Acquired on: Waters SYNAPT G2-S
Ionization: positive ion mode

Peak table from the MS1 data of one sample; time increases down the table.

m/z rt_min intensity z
182.173 1.52 6.2e3 1
240.210 1.52 4.1e3 1
230.226 1.52 3.0e3 1
343.263 1.52 1.1e3 -
301.256 1.52 1.0e3 -
394.269 1.54 8.9e2 -
194.099 1.58 1.8e3 -
139.989 1.62 9.4e2 -
760.154 1.64 1.4e3 -
1129.205 1.64 9.4e2 -
256.940 1.66 8.9e2 -
834.160 1.67 1.4e3 -
1128.206 1.71 1.0e3 -
759.153 1.73 1.8e3 -
760.152 1.77 1.7e3 -
1129.209 1.79 1.5e3 -
1131.208 1.80 1.1e3 -
111.082 1.82 1.2e3 -
909.166 1.85 9.5e2 -
1057.192 1.86 1.1e3 -
909.172 1.90 1.2e3 -
1128.208 1.93 1.5e3 -
981.184 1.96 2.4e3 -
833.161 1.97 3.6e3 -
258.255 1.97 1.2e3 -
355.036 1.97 9.5e2 -
758.149 1.97 7.0e3 -
751.161 1.97 2.2e3 -
906.172 1.97 3.1e3 -
1055.196 1.98 2.1e3 -
759.150 2.00 5.3e3 -
834.159 2.00 3.2e3 -
908.171 2.00 2.7e3 -
1129.207 2.00 1.6e3 -
983.183 2.00 1.5e3 1
242.261 2.00 1.4e3 1
760.147 2.03 4.0e3 1
907.173 2.03 2.8e3 -
1056.195 2.03 2.1e3 1
909.171 2.03 1.6e3 -
685.138 2.12 4.4e3 -
832.160 2.12 4.2e3 -
752.164 2.12 1.0e3 -
982.183 2.12 2.6e3 -
570.543 2.13 1.4e3 1
684.137 2.14 6.8e3 -
686.136 2.14 3.5e3 -
762.146 2.14 1.0e3 -
514.486 2.14 1.9e4 1
487.460 2.14 4.1e3 -
980.183 2.14 2.7e3 -
214.233 2.14 2.6e3 -
1054.195 2.14 2.0e3 -
1130.206 2.14 1.5e3 -
835.159 2.16 1.7e3 -
458.428 2.17 1.7e4 1
486.457 2.17 1.0e4 -
1128.208 2.17 1.2e3 -
688.135 2.17 9.0e2 -
488.464 2.20 9.9e2 -
687.135 2.23 1.6e3 -
752.166 2.23 1.1e3 -
612.124 2.23 2.2e3 -
550.576 2.23 1.7e3 -
402.371 2.23 9.0e2 -
182.173 2.26 1.7e3 -
281.024 2.31 9.6e2 -
326.347 2.32 2.6e3 1
610.126 2.32 4.4e3 -
362.335 2.32 2.6e3 1
388.356 2.34 1.1e3 -
360.328 2.34 1.0e5 1
268.275 2.34 2.0e3 -
332.300 2.41 5.9e5 1
240.246 2.41 9.3e3 1
1054.203 2.41 1.3e3 -
537.115 2.41 9.8e2 -
835.154 2.45 1.3e3 -
1056.203 2.45 1.0e3 -
687.135 2.45 1.6e3 -
304.271 2.46 7.5e4 1
334.306 2.46 1.2e4 1
332.327 2.46 1.6e3 1
212.217 2.49 1.6e3 -
284.304 2.58 5.6e3 -
348.293 2.62 1.3e3 -
285.308 2.62 1.2e3 -
1129.216 2.63 8.9e2 -
115.947 2.68 8.9e2 -
835.159 2.69 1.4e3 -
761.153 2.71 1.3e3 -
536.114 2.79 2.0e3 -
1054.195 2.79 1.7e3 -
984.181 2.79 8.8e2 -
611.126 2.92 2.7e3 -
687.139 3.03 1.2e3 -
1054.205 3.03 1.0e3 -
983.194 3.09 9.8e2 -
516.496 3.13 8.7e2 -
112.885 3.14 1.5e3 -
1130.206 3.14 1.3e3 -
613.124 3.15 1.0e3 -
1130.222 3.15 8.8e2 -
908.156 3.26 1.1e3 -
835.159 3.30 1.4e3 -
1056.199 3.31 1.3e3 -
194.099 3.31 1.1e3 -
149.013 3.32 1.4e3 1
1056.193 3.36 2.2e3 -
537.115 3.36 9.9e2 -
516.492 3.36 9.5e2 -
835.157 3.47 1.3e3 -
907.173 3.48 2.4e3 -
1057.194 3.48 1.2e3 -
762.147 3.48 8.8e2 -
1130.200 3.49 1.0e3 -
835.165 3.51 1.0e3 1
752.162 3.52 1.0e3 -
980.183 3.53 2.3e3 -
1131.204 3.58 8.8e2 -
1128.207 3.59 1.1e3 -
149.012 3.59 1.5e3 1
833.162 3.62 2.7e3 -
835.160 3.68 1.5e3 1
1054.202 3.68 1.1e3 -
983.181 3.76 1.2e3 -
258.254 3.81 1.1e3 -
833.161 3.82 2.7e3 -
980.184 3.98 2.4e3 -
751.161 4.02 2.0e3 1
835.159 4.02 1.4e3 1
1130.215 4.02 1.1e3 -
909.171 4.03 1.4e3 -
1129.200 4.03 8.7e2 -
612.127 4.04 1.6e3 1
752.223 4.14 9.0e2 -
537.157 4.15 9.2e2 -
684.192 4.15 4.7e3 -
610.175 4.15 3.6e3 -
760.208 4.15 3.5e3 -
834.226 4.15 2.3e3 1
908.244 4.15 2.2e3 -
612.173 4.15 1.4e3 -
1130.297 4.15 9.1e2 -
487.499 4.19 2.0e3 -
458.464 4.19 7.3e3 -
685.193 4.19 3.0e3 -
258.276 4.19 1.1e3 -
832.226 4.19 3.4e3 -
907.245 4.19 2.5e3 -
362.364 4.19 1.9e3 -
611.175 4.19 1.9e3 -
333.329 4.20 6.8e4 -
1056.280 4.20 1.7e3 -
536.157 4.20 1.6e3 -
550.620 4.20 1.2e3 1
980.262 4.20 1.9e3 -
1055.280 4.20 1.5e3 -
112.894 4.20 9.3e2 -
758.209 4.21 5.2e3 -
486.495 4.21 4.8e3 -
332.402 4.21 2.3e3 -
334.332 4.21 7.3e3 -
240.265 4.21 5.1e3 -
686.191 4.21 2.6e3 -
214.250 4.21 1.8e3 -
761.208 4.21 1.6e3 -
1057.276 4.21 1.1e3 -
1129.299 4.21 1.0e3 -
906.243 4.21 2.7e3 -
909.243 4.21 1.2e3 1
149.024 4.25 1.4e3 -
759.209 4.27 3.6e3 -
832.230 4.27 2.9e3 -
1054.279 4.27 1.4e3 -
361.360 4.28 1.3e4 -
284.326 4.28 3.4e3 -
982.262 4.28 1.9e3 1
1130.298 4.28 1.1e3 1
242.280 4.28 9.7e2 -
241.269 4.36 1.1e3 -
981.264 4.36 1.8e3 -
909.244 4.36 1.2e3 -
687.190 4.38 1.1e3 -
833.227 4.38 2.7e3 -
332.326 4.38 3.1e5 -
1128.298 4.39 1.1e3 -
983.261 4.39 1.0e3 -
268.296 4.39 1.1e3 1
514.526 4.42 7.7e3 -
332.353 4.55 1.0e3 -
360.356 4.56 5.2e4 -
459.468 4.56 2.7e3 -
1057.276 4.56 9.1e2 -
230.244 4.58 8.6e2 -
326.373 4.59 1.6e3 -
212.234 4.69 9.9e2 -
285.329 4.70 8.9e2 -
515.529 4.70 3.3e3 -
1130.298 4.70 1.0e3 -
835.225 4.73 1.0e3 -
761.206 4.77 1.3e3 -
268.296 4.87 9.6e2 -
751.219 4.88 2.0e3 -
981.261 4.90 1.3e3 -
835.231 4.93 1.1e3 -
268.295 5.00 1.1e3 -
348.320 5.06 1.2e3 -
834.232 5.07 9.6e2 -
268.295 5.16 1.0e3 -
279.089 5.16 2.6e3 -
686.194 5.22 8.6e2 1
752.224 5.35 1.0e3 -
241.268 5.35 9.0e2 -
362.363 5.37 1.8e3 -
907.242 5.49 1.5e3 -
909.240 5.52 1.2e3 -
833.235 5.56 1.9e3 -
981.249 5.57 9.1e2 -
686.195 5.60 1.0e3 -
1130.298 5.68 9.5e2 -
1128.295 5.72 1.1e3 1
1055.287 5.74 1.1e3 -
1056.277 5.76 2.0e3 -
908.241 5.77 2.7e3 -
1131.293 5.78 8.7e2 1
759.208 5.78 3.2e3 -
909.241 5.80 1.4e3 -
324.148 5.84 8.6e2 -
984.259 5.84 9.2e2 -
835.227 5.90 1.2e3 -
982.258 5.93 2.2e3 -
1129.307 5.94 8.6e2 -
835.223 5.94 1.5e3 1
240.229 5.94 1.1e3 -
832.225 5.94 4.0e3 -
1055.282 5.94 1.5e3 -
362.363 5.95 1.2e3 -
1130.293 5.95 1.1e3 -
306.301 5.95 1.3e3 -
906.242 6.00 3.5e3 -
149.024 6.06 9.9e2 -
982.259 6.15 2.2e3 -
1055.278 6.15 1.8e3 -
408.172 6.17 1.0e3 -
1058.275 6.17 8.8e2 -
835.224 6.28 1.3e3 1
983.258 6.28 1.5e3 -
685.195 6.35 1.3e3 -
909.243 6.40 1.4e3 -
834.224 6.45 2.9e3 -
981.261 6.45 2.5e3 -
907.243 6.45 2.9e3 -
909.243 6.49 1.5e3 -
1057.276 6.49 1.3e3 -
1130.294 6.49 1.2e3 1
324.143 6.50 1.1e3 -
1128.291 6.50 1.1e3 -
685.183 6.50 8.6e2 -
983.261 6.50 1.5e3 -
240.228 6.50 9.5e2 -
761.208 6.55 1.2e3 -
183.191 6.59 8.6e2 -
980.260 6.62 2.6e3 -
280.112 6.62 9.0e2 -
833.226 6.68 3.0e3 -
835.231 6.68 1.4e3 -
908.241 6.68 2.4e3 -
1128.295 6.68 1.1e3 -
346.304 6.68 8.7e2 -
182.187 6.68 5.2e3 -
346.126 6.68 1.8e3 -
910.242 6.68 9.1e2 -
983.260 6.69 1.4e3 -
1056.283 6.71 1.6e3 -
268.296 6.71 8.6e2 -
1054.277 6.74 1.8e3 -
302.100 6.74 1.8e3 -
1129.297 6.74 1.1e3 -
337.137 6.85 2.0e3 -
98.974 6.85 4.2e3 -
186.055 6.86 1.2e3 -
1055.281 6.87 1.6e3 -
182.078 6.90 3.2e3 -
226.104 6.91 1.6e3 -
1057.277 6.93 1.2e3 -
364.136 6.95 9.4e2 -
199.105 6.96 1.3e3 -
139.048 6.97 1.8e3 -
280.113 6.97 1.4e3 -
1130.297 6.97 9.9e2 -
208.093 7.00 9.4e2 -
835.223 7.07 1.3e3 -
686.188 7.07 1.1e3 -
275.093 7.09 8.7e2 -
111.090 7.10 5.6e3 1
170.126 7.10 4.1e3 1
129.100 7.12 3.7e3 -
408.172 7.14 1.9e3 1
253.114 7.14 1.8e3 -
1055.289 7.14 1.5e3 -
351.149 7.14 1.3e3 1
324.144 7.14 1.3e3 -
359.118 7.14 1.2e3 -
156.110 7.14 1.0e3 -
415.145 7.14 8.7e2 -
483.247 7.16 8.7e2 -
761.207 7.18 1.1e3 1
414.163 7.18 9.0e2 -
154.084 7.19 2.6e3 -
187.141 7.19 2.2e3 1
307.124 7.19 1.1e3 -
432.172 7.19 9.1e2 -
488.197 7.19 9.6e2 1
373.136 7.19 9.6e2 -
395.186 7.19 9.3e2 -
194.114 7.20 3.2e3 -
417.162 7.20 9.2e2 -
128.116 7.33 2.9e3 1
760.206 7.38 1.6e3 -
759.208 7.38 1.7e3 -
908.241 7.41 8.9e2 -
982.259 7.42 9.2e2 1
487.498 7.42 1.2e3 -
832.224 7.43 1.6e3 -
751.220 7.44 1.8e3 -
980.257 7.52 9.8e2 -
907.243 7.52 1.2e3 -
833.225 7.55 1.3e3 -
906.248 7.58 9.9e2 -
980.265 7.60 1.0e3 -
908.244 7.60 1.2e3 -
485.199 7.64 9.6e2 -
907.245 7.76 1.0e3 -
876.201 7.88 1.0e3 -
834.223 7.89 1.4e3 -
194.115 7.92 3.8e3 -
980.259 8.04 9.9e2 1
834.227 8.09 9.5e2 -
98.974 8.11 3.8e3 -
833.233 8.15 1.1e3 -
111.090 8.23 8.7e2 -
760.213 8.29 9.8e2 -
832.235 8.32 1.0e3 -
908.241 8.35 1.3e3 -
1056.278 8.35 1.1e3 -
432.172 8.36 1.0e3 -
354.233 8.37 2.4e3 -
906.254 8.37 8.9e2 -
359.116 8.37 8.8e2 -
154.084 8.37 2.5e3 -
907.243 8.38 1.5e3 -
182.078 8.39 3.0e3 -
980.259 8.40 1.6e3 1
1054.277 8.40 8.9e2 -
187.141 8.46 4.7e3 -
908.243 8.47 1.4e3 -
758.208 8.48 2.4e3 -
835.224 8.48 9.7e2 -
339.222 8.48 1.1e3 -
981.267 8.48 1.0e3 -
199.104 8.48 9.2e2 -
414.162 8.50 1.1e3 1
346.126 8.53 1.3e3 -
253.114 8.54 1.9e3 -
832.225 8.55 2.4e3 -
1055.278 8.55 9.8e2 -
906.242 8.56 1.7e3 -
554.283 8.56 1.1e3 -
337.137 8.56 1.6e3 -
982.252 8.56 9.1e2 -
834.224 8.59 1.7e3 1
487.499 8.61 9.0e2 -
833.226 8.62 2.1e3 -
908.242 8.62 1.4e3 -
340.217 8.68 9.7e2 -
685.191 8.69 9.8e2 -
208.093 8.69 9.0e2 -
194.115 8.71 3.9e3 -
417.162 8.71 1.0e3 -
302.100 8.72 1.5e3 -
199.106 8.72 9.6e2 -
1056.281 8.72 8.8e2 -
479.208 8.73 9.3e2 -
761.205 8.73 8.9e2 -
359.118 8.76 9.9e2 -
354.233 8.82 1.3e3 1
554.284 8.83 9.8e2 -
466.222 8.83 9.1e2 -
479.208 8.84 1.2e3 1
907.250 8.86 1.3e3 -
980.259 8.87 1.2e3 -
759.209 8.92 2.0e3 -
907.244 8.92 1.7e3 -
835.224 8.93 8.7e2 -
908.253 8.94 9.2e2 -
173.126 8.96 8.6e2 -
214.249 9.04 1.0e3 -
625.319 9.04 9.0e2 -
478.308 9.05 1.3e3 1
